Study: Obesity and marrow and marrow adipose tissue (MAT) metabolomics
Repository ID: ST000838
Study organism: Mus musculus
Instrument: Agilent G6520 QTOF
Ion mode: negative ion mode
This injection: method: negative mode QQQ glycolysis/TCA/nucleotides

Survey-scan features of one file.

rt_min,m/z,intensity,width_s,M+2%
14.71,367.068,4.3e2,26,-
14.71,458.227,4.2e2,19,-
14.71,420.223,3.3e2,9,-
14.71,347.883,2.7e2,7,-
14.73,227.201,6.0e2,36,-
14.73,212.930,5.0e2,10,-
14.73,331.097,4.6e2,9,-
14.73,416.270,3.5e2,6,-
14.75,544.303,3.3e2,27,-
14.76,311.905,8.5e2,87,-
14.76,412.829,4.4e2,8,-
14.76,671.342,4.2e2,13,-
14.76,474.845,3.9e2,5,-
14.78,294.890,7.4e2,72,-
14.78,473.265,6.8e2,40,-
14.78,699.351,4.7e2,10,-
14.78,136.934,3.2e2,14,-
14.80,527.280,7.3e2,25,-
14.80,485.268,5.3e2,52,-
14.80,269.248,4.7e2,8,-
14.80,511.285,3.0e2,11,-
14.81,198.956,8.6e2,58,-
14.81,505.281,7.8e2,21,-
14.81,365.890,7.4e2,39,-
14.81,419.211,5.5e2,15,-
14.81,471.258,5.4e2,16,-
14.81,460.235,5.4e2,12,-
14.81,303.231,3.0e2,7,-
14.83,253.019,4.8e2,23,-
14.83,259.927,4.4e2,11,-
14.83,531.304,4.3e2,6,-
14.83,464.274,3.7e2,12,-
14.85,352.858,7.7e2,13,-
14.85,502.261,6.9e2,12,-
14.85,136.889,5.9e2,11,-
14.85,474.247,5.2e2,20,-
14.85,130.087,4.2e2,38,-
14.85,304.062,4.1e2,11,-
14.86,418.234,5.8e2,13,-
14.86,347.092,4.6e2,28,-
